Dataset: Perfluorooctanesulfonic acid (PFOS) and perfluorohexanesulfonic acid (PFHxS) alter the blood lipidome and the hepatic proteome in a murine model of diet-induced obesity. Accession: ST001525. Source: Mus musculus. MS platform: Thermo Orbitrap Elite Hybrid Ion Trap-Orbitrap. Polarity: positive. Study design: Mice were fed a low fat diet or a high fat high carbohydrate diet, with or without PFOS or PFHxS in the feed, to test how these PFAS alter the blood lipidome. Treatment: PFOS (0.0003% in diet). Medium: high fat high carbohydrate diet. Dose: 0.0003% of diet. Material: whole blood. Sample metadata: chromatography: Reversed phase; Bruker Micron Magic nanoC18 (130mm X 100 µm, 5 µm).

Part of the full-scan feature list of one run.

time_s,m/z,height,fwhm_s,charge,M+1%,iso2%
40,931.203,1.7e6,24,1,84,62
40,912.214,1.1e6,61,1,92,31
40,622.347,9.6e5,103,-,-,-
40,644.360,8.6e5,100,-,-,-
40,594.171,6.4e5,27,-,-,-
40,589.343,6.3e5,54,-,-,-
40,631.352,5.2e5,78,-,-,-
40,545.317,5.2e5,45,-,-,-
40,503.266,4.2e5,31,-,-,-
40,633.871,4.0e5,47,-,-,-
40,547.292,3.3e5,25,-,-,-
40,490.269,2.7e5,29,-,-,-
44,541.121,5.5e7,30,1,49,26
44,503.108,2.6e7,37,1,37,22
44,519.139,1.6e7,30,1,33,19
44,611.827,2.1e6,87,-,-,-
44,783.166,2.1e6,31,1,62,49
44,767.173,1.9e6,48,-,-,-
44,721.390,1.2e6,90,2,66,-
44,426.215,1.2e6,58,2,48,-
44,448.228,9.5e5,58,2,46,-
44,556.308,8.9e5,40,2,53,-
44,735.413,7.1e5,13,-,-,-
44,701.393,6.8e5,116,-,-,-
44,1084.257,6.8e5,90,1,40,-
44,915.172,6.7e5,58,1,72,68
44,567.330,6.2e5,98,-,-,-
44,779.439,5.8e5,15,-,-,-
44,540.158,5.3e5,20,-,-,-
44,608.187,5.0e5,30,-,-,-
44,507.101,4.8e5,28,-,-,-
44,844.169,4.6e5,58,-,-,-
44,655.382,4.3e5,79,-,-,-
44,879.238,3.7e5,58,-,-,-
44,529.139,3.7e5,27,-,-,-
44,523.132,3.3e5,17,-,-,-
44,475.004,3.2e5,55,-,-,-
47,411.094,1.6e8,13,1,37,19
47,536.166,2.9e7,27,1,39,22
47,429.089,1.1e7,48,1,25,17
